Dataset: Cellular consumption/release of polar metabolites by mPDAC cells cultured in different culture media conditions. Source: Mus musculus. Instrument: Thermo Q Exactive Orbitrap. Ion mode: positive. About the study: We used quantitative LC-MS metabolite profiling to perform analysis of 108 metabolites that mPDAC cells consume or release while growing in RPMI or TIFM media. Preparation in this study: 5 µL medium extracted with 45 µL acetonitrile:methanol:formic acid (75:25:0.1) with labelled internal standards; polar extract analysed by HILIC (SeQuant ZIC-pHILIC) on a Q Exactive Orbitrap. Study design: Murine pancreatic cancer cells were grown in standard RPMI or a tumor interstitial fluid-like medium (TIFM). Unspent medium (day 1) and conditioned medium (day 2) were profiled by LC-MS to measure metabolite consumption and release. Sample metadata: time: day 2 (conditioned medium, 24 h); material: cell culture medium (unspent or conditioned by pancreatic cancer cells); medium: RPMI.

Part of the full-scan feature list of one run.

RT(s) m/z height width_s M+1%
484 116.083 1.4e6 13 -
484 116.079 1.1e6 9 -
484 116.086 8.7e5 7 -
485 122.081 1.5e7 18 5
485 121.091 1.9e6 13 -
485 116.058 1.4e6 7 -
487 197.151 1.4e6 13 -
488 438.227 1.8e6 9 -
490 340.191 8.6e6 12 1
490 323.164 2.9e6 11 -
490 158.093 2.5e6 15 -
490 339.195 2.0e6 11 -
490 449.120 7.3e5 14 -
491 345.146 2.1e7 12 1
491 344.150 4.6e6 12 -
491 105.043 2.4e6 18 -
491 510.218 2.1e6 11 -
491 155.093 1.5e6 18 -
491 175.119 1.4e6 13 -
491 504.238 1.3e6 8 13
491 361.120 1.2e6 11 -
491 509.222 1.1e6 9 -
491 139.098 8.0e5 13 -
491 444.165 7.2e5 16 -
491 122.072 6.8e5 13 -
492 180.075 3.5e7 14 -
492 147.044 8.8e5 15 -
494 182.082 5.1e7 14 9
494 136.076 5.9e6 8 8
494 165.055 5.1e6 14 11
494 279.093 1.7e6 19 -
494 284.049 1.7e6 20 -
494 366.116 9.8e5 14 -
494 223.108 9.5e5 14 18
494 191.111 9.3e5 18 -
494 123.044 8.5e5 14 -
495 221.101 1.9e6 14 -
495 179.071 1.1e6 13 -
497 234.078 4.1e6 16 8
498 344.135 8.5e6 14 -
498 326.124 1.1e6 15 16
499 104.071 1.5e7 18 -
504 104.071 1.5e7 22 -
507 221.126 7.1e5 17 -
508 169.137 6.9e5 11 -
509 148.043 9.8e5 12 5
516 399.177 1.1e6 13 -
520 328.107 1.4e6 15 12
520 154.044 1.2e6 12 -
520 193.052 7.9e5 13 -
521 171.070 2.0e7 13 0
521 254.163 6.8e5 15 -
521 170.067 6.6e5 11 -
522 166.054 6.1e6 12 5
522 108.084 1.5e6 13 -
522 274.093 1.2e6 15 13
524 314.085 1.0e6 15 13
528 104.071 1.4e7 17 -
528 235.121 1.7e6 12 -
539 148.118 2.3e6 6 -
543 282.119 2.5e6 21 11
543 137.083 1.2e6 6 -
548 713.067 1.5e6 12 10
548 711.070 1.2e6 14 13
549 717.061 7.1e5 14 6
554 180.108 2.6e6 18 -
554 174.088 2.1e6 15 6
554 276.108 1.0e6 8 12
555 294.119 5.6e6 8 11
555 219.098 7.0e5 9 12
556 137.083 1.6e7 8 -
556 119.072 8.9e5 8 -
556 147.115 7.2e5 13 -
557 148.118 1.8e7 14 -
557 318.130 6.4e6 11 15
557 130.107 3.4e6 12 -
557 131.091 7.1e5 12 -
558 115.088 1.2e6 5 -
561 120.066 5.3e7 13 4
561 124.079 7.7e6 11 -
561 102.055 1.8e6 12 -
561 83.061 1.3e6 55 -
562 156.082 1.8e6 12 -
563 110.071 2.8e6 7 8
563 74.060 1.2e6 13 -
564 156.077 2.9e8 13 6
564 162.097 1.1e8 14 -
564 115.088 2.7e6 11 -
564 157.074 2.5e6 15 9
564 214.091 1.9e6 34 11
564 178.059 1.5e6 13 -
564 163.094 9.2e5 13 -
565 161.094 3.5e6 14 -
567 199.111 1.0e6 12 -
568 301.172 3.6e6 13 -
568 190.108 3.0e6 39 -
570 266.138 5.5e7 13 -
570 258.111 1.9e7 13 9
570 133.069 1.7e7 7 16
570 288.119 9.7e5 13 -
